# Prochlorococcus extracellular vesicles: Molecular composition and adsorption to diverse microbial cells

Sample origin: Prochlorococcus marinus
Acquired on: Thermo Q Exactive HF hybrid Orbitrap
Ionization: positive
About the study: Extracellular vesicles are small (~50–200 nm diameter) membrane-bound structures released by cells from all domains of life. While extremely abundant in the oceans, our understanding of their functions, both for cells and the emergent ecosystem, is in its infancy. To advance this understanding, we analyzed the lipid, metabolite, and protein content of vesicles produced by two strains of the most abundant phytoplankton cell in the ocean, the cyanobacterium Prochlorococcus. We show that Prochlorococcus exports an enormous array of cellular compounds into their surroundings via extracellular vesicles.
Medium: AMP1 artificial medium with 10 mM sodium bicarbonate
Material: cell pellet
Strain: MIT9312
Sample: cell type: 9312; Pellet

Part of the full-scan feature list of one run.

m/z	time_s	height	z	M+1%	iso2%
294.952	144	6.0e4	-	-	-
180.175	144	5.8e4	-	-	-
253.165	145	5.2e5	-	-	-
261.069	145	4.7e5	1	15	-
266.223	145	4.6e5	1	16	-
334.158	145	4.3e5	1	21	-
275.147	145	3.3e5	-	-	-
472.276	145	3.0e5	-	-	-
270.191	145	2.4e5	-	-	-
232.090	145	2.3e5	-	-	-
253.101	145	1.2e5	-	-	-
276.080	145	9.1e4	-	-	-
220.170	145	9.1e4	-	-	-
463.163	145	8.3e4	-	-	-
205.108	145	8.3e4	-	-	-
209.165	145	7.0e4	-	-	-
156.113	145	7.0e4	-	-	-
154.123	145	7.0e4	-	-	-
265.155	145	6.9e4	-	-	-
154.086	145	6.6e4	-	-	-
195.088	145	6.4e4	-	-	-
290.233	146	5.4e5	1	15	-
365.157	146	4.5e5	-	-	-
335.142	146	4.0e5	-	-	-
334.097	146	2.9e5	-	-	-
237.069	146	1.6e5	-	-	-
180.138	146	1.1e5	-	-	-
180.063	146	1.0e5	-	-	-
189.048	146	8.1e4	-	-	-
428.249	147	4.0e5	1	19	-
106.087	147	3.4e5	-	-	-
136.076	147	1.5e5	-	-	-
385.110	147	1.3e5	-	-	-
181.122	147	1.0e5	-	-	-
251.173	147	9.7e4	-	-	-
433.205	147	8.5e4	-	-	-
178.098	147	8.2e4	-	-	-
121.076	147	6.4e4	-	-	-
196.097	148	5.1e5	-	-	-
201.110	148	3.1e5	-	-	-
137.060	148	1.0e5	-	-	-
226.211	148	7.4e4	-	-	-
174.149	149	6.5e5	1	12	-
235.054	149	4.1e5	-	-	-
229.191	149	3.5e5	-	-	-
261.121	149	1.2e5	-	-	-
226.165	149	1.1e5	-	-	-
98.097	149	9.0e4	-	-	-
142.086	149	6.1e4	-	-	-
231.120	150	5.5e5	-	-	-
319.055	150	1.9e5	-	-	-
367.196	150	1.8e5	-	-	-
389.178	150	1.5e5	-	-	-
252.207	150	1.1e5	-	-	-
377.005	150	8.4e4	-	-	-
219.059	151	5.9e5	1	13	-
353.936	151	5.3e5	-	-	-
313.996	151	3.8e5	-	-	-
230.140	151	3.8e5	-	-	-
320.143	151	3.7e5	1	25	-
231.170	151	3.2e5	-	-	-
263.085	151	2.5e5	-	-	-
367.094	151	1.9e5	-	-	-
340.882	151	1.4e5	-	-	-
189.102	151	1.4e5	-	-	-
150.066	151	9.9e4	-	-	-
290.884	151	9.9e4	-	-	-
298.186	151	8.8e4	-	-	-
156.102	151	8.5e4	-	-	-
153.063	151	8.3e4	-	-	-
169.980	151	8.0e4	-	-	-
208.133	151	7.7e4	-	-	-
223.180	151	7.1e4	-	-	-
208.181	151	6.2e4	-	-	-
187.098	151	6.2e4	-	-	-
285.030	151	6.1e4	-	-	-
100.076	152	6.1e5	-	-	-
384.223	152	4.2e5	-	-	-
267.080	152	4.1e5	-	-	-
281.150	152	3.7e5	-	-	-
165.102	152	2.4e5	-	-	-
203.064	152	2.3e5	-	-	-
254.150	152	2.2e5	-	-	-
405.200	152	1.8e5	-	-	-
250.892	152	1.3e5	-	-	-
220.154	152	1.1e5	-	-	-
195.186	152	9.0e4	-	-	-
126.078	152	8.8e4	-	-	-
251.991	152	7.2e4	-	-	-
271.238	152	6.5e4	-	-	-
140.682	152	6.2e4	-	-	-
177.102	153	5.3e5	-	-	-
212.164	153	1.6e5	-	-	-
215.176	153	1.4e5	-	-	-
230.175	153	1.2e5	-	-	-
303.141	153	1.0e5	-	-	-
211.181	153	9.6e4	-	-	-
392.097	153	6.8e4	-	-	-
190.144	153	6.2e4	-	-	-
152.118	153	5.7e4	-	-	-
